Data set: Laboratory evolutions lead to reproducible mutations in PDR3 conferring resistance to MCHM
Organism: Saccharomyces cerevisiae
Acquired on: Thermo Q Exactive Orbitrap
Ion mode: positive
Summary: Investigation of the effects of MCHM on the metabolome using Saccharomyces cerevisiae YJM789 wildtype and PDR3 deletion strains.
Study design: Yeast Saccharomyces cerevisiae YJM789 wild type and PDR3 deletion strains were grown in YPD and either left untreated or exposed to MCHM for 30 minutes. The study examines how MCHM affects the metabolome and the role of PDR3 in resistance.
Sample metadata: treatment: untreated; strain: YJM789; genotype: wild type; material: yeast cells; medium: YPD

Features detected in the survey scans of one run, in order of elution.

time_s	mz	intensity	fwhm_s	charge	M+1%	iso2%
123	416.178	6.5e5	3	-	-	-
123	570.288	6.4e5	2	-	-	-
123	231.098	5.6e5	3	-	-	-
123	418.193	3.8e5	5	-	-	-
123	282.118	3.6e5	6	-	-	-
123	419.178	2.8e5	4	-	-	-
123	243.145	2.4e5	6	-	-	-
123	268.176	2.1e5	35	-	-	-
123	100.076	1.9e5	6	-	-	-
123	251.186	1.4e5	34	-	-	-
123	519.205	1.3e6	3	-	-	-
123	223.075	1.1e6	3	-	-	-
123	673.352	9.8e5	3	-	-	-
123	189.087	8.7e5	3	-	-	-
123	402.199	7.2e5	3	-	-	-
123	495.218	7.0e5	3	-	-	-
123	431.214	6.7e5	3	-	-	-
123	579.241	5.6e5	3	-	-	-
123	545.257	4.6e5	3	-	-	-
123	122.082	4.1e5	4	-	-	-
123	293.148	4.0e5	3	-	-	-
123	416.214	3.1e5	6	-	-	-
123	287.135	2.9e5	5	-	-	-
123	319.285	2.4e5	39	-	-	-
123	239.149	2.2e5	34	-	-	-
124	519.241	2.5e6	3	1	23	-
124	306.130	1.2e6	10	1	14	-
124	173.056	8.9e5	4	-	-	-
124	347.156	6.3e5	8	-	-	-
124	246.109	3.2e5	3	-	-	-
124	343.173	2.7e5	4	-	-	-
124	127.051	1.6e5	14	-	-	-
124	90.977	1.1e5	9	-	-	-
125	318.130	2.4e6	3	1	12	-
125	310.114	1.7e6	6	1	12	-
125	361.172	1.3e6	5	1	12	-
125	234.098	1.3e6	5	-	-	-
125	556.273	1.0e6	4	1	25	-
125	365.113	6.2e5	3	-	-	-
125	558.289	4.4e5	6	-	-	-
125	245.077	3.9e5	3	-	-	-
125	726.379	3.2e5	3	-	-	-
125	113.518	2.9e5	33	-	-	-
125	188.067	2.3e5	4	-	-	-
125	97.040	1.9e5	49	-	-	-
125	337.161	1.6e5	3	-	-	-
125	292.103	1.6e5	4	-	-	-
125	261.131	1.2e5	10	-	-	-
125	83.039	1.2e5	6	-	-	-
126	431.225	2.4e6	3	-	-	-
126	584.305	2.4e6	4	1	27	-
126	359.156	2.3e6	3	-	-	-
126	388.183	2.1e6	4	1	17	-
126	376.183	2.1e6	4	-	-	-
126	501.231	1.1e6	3	-	-	-
126	592.784	7.9e5	3	-	-	-
126	606.286	5.9e5	3	-	-	-
126	450.256	4.8e5	3	-	-	-
126	260.053	2.8e5	8	-	-	-
126	331.190	2.7e5	55	-	-	-
126	387.199	1.8e5	3	-	-	-
126	425.215	1.5e5	26	-	-	-
126	149.024	1.2e5	19	-	-	-
126	151.097	1.1e5	9	-	-	-
127	180.087	2.5e6	5	-	-	-
127	447.220	1.6e6	2	-	-	-
127	306.094	9.7e5	5	-	-	-
127	249.072	8.9e5	4	-	-	-
127	642.309	6.0e5	4	-	-	-
127	441.738	5.6e5	3	-	-	-
127	331.161	5.5e5	11	-	-	-
127	550.119	5.0e5	3	-	-	-
127	720.368	2.0e5	3	-	-	-
127	173.021	1.6e5	29	-	-	-
127	421.193	1.2e5	3	-	-	-
127	183.989	1.1e5	21	-	-	-
127	275.974	9.9e4	18	-	-	-
127	487.252	1.6e6	3	-	-	-
127	506.192	1.1e6	4	-	-	-
127	299.172	1.0e6	3	-	-	-
127	294.112	6.8e5	6	-	-	-
127	333.141	6.6e5	4	-	-	-
127	496.265	5.9e5	5	2	54	-
127	404.178	5.6e5	4	-	-	-
127	217.082	4.4e5	5	-	-	-
127	377.167	4.2e5	4	-	-	-
127	387.188	3.4e5	3	-	-	-
127	254.114	3.1e5	4	-	-	-
127	359.193	3.0e5	3	-	-	-
127	335.074	2.5e5	4	-	-	-
127	83.052	1.3e5	29	-	-	-
127	483.257	1.3e5	3	-	-	-
128	315.167	1.8e6	3	-	-	-
128	145.061	1.7e6	3	-	-	-
128	705.321	1.5e6	3	1	35	-
128	487.215	9.7e5	5	1	21	-
128	223.075	8.6e5	4	-	-	-
128	385.170	8.4e5	4	-	-	-
128	474.220	6.5e5	4	-	-	-
128	278.135	4.4e5	6	-	-	-
128	375.151	4.3e5	3	-	-	-
128	615.310	4.3e5	3	-	-	-
128	334.125	3.5e5	3	-	-	-
128	710.347	3.4e5	3	-	-	-
128	70.066	2.9e5	5	-	-	-
128	367.172	1.0e5	6	-	-	-
128	343.234	1.0e5	3	-	-	-
128	141.114	9.7e4	4	-	-	-
128	372.347	9.2e4	18	-	-	-
129	602.279	2.2e6	5	-	-	-
129	603.282	2.1e6	4	1	27	-
129	164.092	1.5e6	4	-	-	-
129	400.194	1.3e6	3	-	-	-
129	285.167	1.2e6	3	-	-	-
129	734.345	7.5e5	3	-	-	-
129	358.172	7.1e5	3	-	-	-
129	625.263	6.0e5	4	1	33	-
129	302.144	5.7e5	4	2	32	-
129	697.352	5.6e5	3	-	-	-
129	641.326	4.9e5	3	-	-	-
129	129.055	3.3e5	4	-	-	-
129	373.173	3.2e5	4	-	-	-
129	345.141	2.2e5	7	-	-	-
129	360.188	2.1e5	13	-	-	-
129	629.147	2.0e5	3	-	-	-
129	612.075	1.8e5	4	-	-	-
129	83.072	1.7e5	10	-	-	-
129	234.947	1.7e5	24	-	-	-
129	624.261	1.3e5	4	-	-	-
129	389.167	1.1e5	7	-	-	-
129	185.984	1.1e5	13	-	-	-
129	160.061	1.0e5	10	-	-	-
130	579.245	1.9e6	3	1	23	-
130	422.250	7.7e5	3	-	-	-
130	315.077	7.6e5	5	2	28	-
130	319.125	6.9e5	6	-	-	-
130	524.776	6.5e5	5	2	60	-
130	211.629	5.4e5	2	-	-	-
130	344.156	4.9e5	4	-	-	-
130	403.084	3.7e5	3	-	-	-
130	743.356	3.7e5	2	-	-	-
130	320.146	3.0e5	4	-	-	-
130	476.199	2.8e5	6	-	-	-
130	350.156	2.4e5	3	-	-	-
130	541.261	1.7e5	4	-	-	-
130	408.369	1.2e5	22	-	-	-
130	141.066	9.7e4	5	-	-	-
131	613.295	2.2e6	4	1	30	-
131	266.124	1.9e6	3	-	-	-
131	220.082	1.6e6	6	-	-	-
131	600.781	1.5e6	3	2	57	-
131	238.092	1.5e6	6	-	-	-
131	414.199	1.5e6	5	1	17	-
131	511.252	1.1e6	4	1	22	-
131	187.072	1.1e6	4	-	-	-
131	268.103	7.0e5	7	-	-	-
131	226.080	4.6e5	3	-	-	-
131	297.117	4.3e5	2	-	-	-
131	377.131	4.2e5	6	-	-	-
131	436.241	3.9e5	2	-	-	-
131	295.114	3.6e5	10	-	-	-
131	395.168	3.1e5	5	-	-	-
131	83.050	3.1e5	5	-	-	-
131	600.300	2.6e5	3	-	-	-
131	250.092	2.3e5	7	-	-	-
131	281.161	2.0e5	4	-	-	-
131	557.257	1.7e5	3	-	-	-
131	460.204	1.4e5	4	-	-	-
131	71.061	9.3e4	7	-	-	-
131	372.188	1.8e6	3	1	16	-
131	257.161	1.3e6	3	-	-	-
131	391.146	9.7e5	4	-	-	-
131	626.315	8.1e5	4	-	-	-
131	313.661	7.4e5	3	-	-	-
131	507.219	5.0e5	6	-	-	-
131	353.157	4.6e5	3	-	-	-
131	744.354	4.0e5	4	-	-	-
131	199.133	8.1e4	8	-	-	-
132	526.263	2.6e6	3	1	26	-
132	629.290	2.3e6	3	1	29	-
132	315.148	1.5e6	3	2	24	-
132	429.210	1.3e6	3	-	-	-
132	319.161	9.7e5	3	-	-	-
132	588.263	8.0e5	4	1	27	-
132	650.279	6.2e5	3	-	-	-
132	427.722	6.1e5	3	-	-	-
132	152.057	4.2e5	4	-	-	-
132	432.209	3.0e5	4	-	-	-
132	504.745	2.9e5	3	2	53	-
132	226.119	2.8e5	4	-	-	-
132	233.107	2.4e5	3	-	-	-
132	384.188	2.3e5	5	-	-	-
132	364.136	2.2e5	3	-	-	-
132	471.220	2.0e5	4	-	-	-
132	489.231	1.7e5	4	-	-	-
132	469.241	1.1e5	4	-	-	-
132	350.120	1.0e5	5	-	-	-
132	83.039	1.0e5	7	-	-	-
132	117.074	8.3e4	5	-	-	-
132	548.403	7.9e4	6	-	-	-
133	173.056	2.2e6	3	-	-	-
133	299.082	2.0e6	3	2	21	-
133	486.232	1.4e6	4	1	21	-
133	535.237	1.3e6	3	-	-	-
133	264.119	6.5e5	4	-	-	-
133	613.152	5.5e5	4	-	-	-
133	348.071	4.4e5	22	-	-	-
133	374.167	3.7e5	3	-	-	-
133	274.104	2.5e5	3	-	-	-
133	736.363	2.3e5	3	-	-	-
133	435.172	2.2e5	3	-	-	-
133	500.247	2.2e5	3	-	-	-
133	730.342	1.9e5	5	-	-	-
133	684.332	1.6e5	6	-	-	-
133	275.258	1.1e5	26	-	-	-
134	189.087	2.1e6	3	-	-	-
134	504.262	1.6e6	4	2	48	-
134	519.205	1.3e6	3	1	24	-
134	332.157	1.2e6	3	-	-	-
134	378.182	1.2e6	4	2	35	-
134	473.236	1.1e6	4	-	-	-
134	336.140	8.6e5	4	-	-	-
134	456.209	7.2e5	3	-	-	-
134	713.347	6.0e5	4	-	-	-
134	339.128	5.7e5	3	-	-	-
134	639.310	2.5e5	4	-	-	-
134	129.582	2.1e5	4	-	-	-
134	485.359	1.6e5	5	-	-	-
134	515.251	1.6e5	3	-	-	-
134	357.177	1.6e5	3	-	-	-
135	578.261	2.0e6	3	-	-	-
135	542.258	2.0e6	4	1	18	-
135	258.156	1.7e6	6	1	9	-
135	367.136	1.7e6	4	-	-	-
135	305.146	9.4e5	3	-	-	-
135	594.289	6.2e5	4	-	-	-
135	618.273	5.9e5	3	-	-	-
135	697.315	5.7e5	3	-	-	-
135	272.124	5.1e5	3	-	-	-
135	210.124	3.3e5	2	-	-	-
135	335.064	3.3e5	10	-	-	-
135	279.630	3.0e5	3	-	-	-
135	296.098	2.7e5	14	-	-	-
135	565.224	2.6e5	3	-	-	-
135	245.161	2.6e5	3	-	-	-
135	612.300	2.3e5	4	-	-	-
135	472.204	2.3e5	3	-	-	-
135	454.278	2.0e5	5	-	-	-
135	255.145	2.0e5	10	-	-	-
135	388.183	2.0e6	3	1	16	-
135	278.099	1.2e6	3	-	-	-
135	532.773	1.2e6	4	2	51	-
135	492.194	9.0e5	4	-	-	-
135	608.778	7.4e5	3	-	-	-
135	345.221	6.9e5	3	2	32	-
135	503.210	6.2e5	4	-	-	-
135	331.161	5.4e5	3	-	-	-
135	260.124	3.6e5	3	-	-	-
135	602.261	3.0e5	3	-	-	-
135	490.215	2.8e5	4	-	-	-
135	296.161	2.7e5	3	-	-	-
135	309.130	2.4e5	11	-	-	-
135	227.642	1.6e5	5	-	-	-
135	329.219	1.5e5	4	-	-	-
136	261.120	1.9e6	4	1	9	-
136	402.199	1.7e6	4	-	-	-
136	486.727	4.7e5	3	-	-	-
136	458.188	4.5e5	4	-	-	-
136	600.262	4.3e5	3	-	-	-
136	349.136	4.1e5	6	-	-	-
136	459.220	3.9e5	3	-	-	-
136	415.194	3.8e5	4	-	-	-
136	559.287	3.0e5	4	2	59	-
136	61.043	1.6e5	14	-	-	-
136	322.125	1.2e5	3	-	-	-
136	131.082	1.1e5	10	-	-	-
137	521.221	1.3e6	3	-	-	-
137	669.321	1.2e6	3	1	36	-
137	445.205	1.0e6	3	1	15	-
137	599.279	1.0e6	3	-	-	-
137	277.140	7.1e5	5	-	-	-
137	502.245	6.9e5	6	1	25	-
137	515.222	6.9e5	4	-	-	-
137	259.129	6.4e5	4	-	-	-
137	329.193	5.2e5	4	-	-	-
137	588.805	4.9e5	3	3	115	-
137	523.215	4.1e5	3	-	-	-
137	691.303	4.0e5	3	-	-	-
137	671.300	3.7e5	4	-	-	-
137	596.229	3.1e5	2	-	-	-
137	83.072	2.3e5	6	-	-	-
137	512.742	2.0e5	3	-	-	-
137	330.060	1.2e5	6	-	-	-
137	635.280	1.1e5	6	-	-	-
137	145.097	1.0e5	10	-	-	-
138	220.093	2.2e6	4	-	-	-
138	575.286	1.1e6	3	2	59	-
138	303.130	1.0e6	3	-	-	-
138	454.728	6.9e5	3	2	49	-
138	530.258	4.0e5	3	-	-	-
138	291.130	3.9e5	10	-	-	-
138	335.156	3.6e5	4	-	-	-
138	586.280	3.5e5	4	-	-	-
138	434.152	3.2e5	7	-	-	-
138	572.267	2.5e5	4	-	-	-
138	418.193	2.4e5	3	-	-	-
138	529.226	2.3e5	3	-	-	-
138	338.058	1.9e5	12	-	-	-
139	295.074	2.1e6	4	2	22	-
139	284.640	9.8e5	3	-	-	-
139	247.104	9.1e5	3	-	-	-
139	305.110	8.6e5	4	-	-	-
139	731.853	6.8e5	3	2	80	-
139	517.226	6.3e5	7	1	27	-
139	251.626	4.4e5	5	-	-	-
139	740.366	4.1e5	3	-	-	-
139	392.186	3.9e5	3	-	-	-
139	152.057	3.5e5	4	-	-	-
139	742.844	3.3e5	3	-	-	-
139	587.250	1.7e5	4	-	-	-
139	206.056	1.4e5	10	-	-	-
139	568.273	2.5e6	4	1	28	-
139	696.332	2.4e6	4	1	34	-
139	348.670	2.0e6	3	2	38	-
139	573.252	1.8e6	3	-	-	-
139	170.066	1.6e6	3	-	-	-
139	213.582	1.1e6	3	2	20	-
139	404.178	9.5e5	3	-	-	-
139	136.062	8.0e5	4	-	-	-
139	715.832	7.8e5	3	2	69	-
139	287.077	7.3e5	3	-	-	-
139	194.066	7.0e5	3	-	-	-
139	630.271	2.9e5	3	-	-	-
139	655.305	2.8e5	3	-	-	-
139	252.171	1.9e5	3	-	-	-
139	226.119	1.3e5	7	-	-	-
139	335.120	9.5e4	3	-	-	-
140	629.290	2.5e6	3	1	29	-
140	393.144	1.9e6	3	-	-	-
140	211.108	8.5e5	4	-	-	-
140	689.274	7.5e5	5	1	28	-
140	433.167	7.3e5	4	-	-	-
140	315.148	4.7e5	3	-	-	-
140	326.052	3.3e5	7	-	-	-
140	319.151	2.8e5	3	-	-	-
140	616.258	2.7e5	5	-	-	-
140	324.060	2.2e5	12	-	-	-
140	284.438	1.9e5	4	-	-	-
140	663.258	1.7e5	4	-	-	-
140	559.236	1.6e5	4	-	-	-
140	244.166	1.5e5	4	-	-	-
140	274.177	1.5e5	3	-	-	-
140	651.096	1.1e5	4	-	-	-
140	189.980	9.5e4	16	-	-	-
141	162.076	2.6e6	4	-	-	-
141	333.141	2.1e6	4	1	14	-
141	687.295	1.9e6	4	1	34	-
141	575.251	1.4e6	7	1	19	-
141	567.284	1.4e6	4	2	56	-
141	305.646	1.3e6	3	2	27	-
141	576.351	1.2e6	3	1	30	-
141	522.187	1.2e6	3	-	-	-
141	288.679	1.0e6	3	2	36	-
141	490.178	5.8e5	4	-	-	-
141	448.203	5.1e5	3	-	-	-
141	226.155	4.7e5	4	-	-	-
141	613.294	4.7e5	4	-	-	-
141	271.632	3.8e5	3	-	-	-
141	686.311	3.4e5	3	-	-	-
141	632.266	2.9e5	4	-	-	-
141	651.328	2.7e5	3	2	81	-
141	681.321	2.6e5	3	-	-	-
141	367.190	2.5e5	3	-	-	-
141	497.733	2.2e5	4	-	-	-
141	578.276	2.2e5	3	-	-	-
141	341.164	1.9e5	3	-	-	-
141	314.587	1.5e5	6	-	-	-
141	348.152	1.5e5	6	-	-	-
141	240.153	1.4e5	5	-	-	-
142	560.231	5.1e5	4	-	-	-
142	412.144	4.2e5	3	-	-	-
142	277.115	3.7e5	3	-	-	-
142	477.718	3.7e5	3	-	-	-
142	533.221	3.5e5	4	-	-	-
142	374.167	3.4e5	3	-	-	-
142	387.199	3.0e5	4	-	-	-
142	602.242	2.8e5	6	-	-	-
142	400.183	2.5e5	4	-	-	-
142	230.150	1.7e5	4	-	-	-
142	420.259	8.0e4	6	-	-	-
143	303.145	2.0e6	3	-	-	-
143	640.295	2.0e6	3	2	67	-
143	180.087	1.8e6	5	1	6	-
143	652.300	1.3e6	3	2	62	-
143	620.253	1.2e6	3	-	-	-
143	321.141	8.0e5	3	-	-	-
143	238.155	7.4e5	3	-	-	-
143	405.685	5.4e5	3	-	-	-
143	318.055	3.6e5	5	-	-	-
143	464.711	3.0e5	3	-	-	-
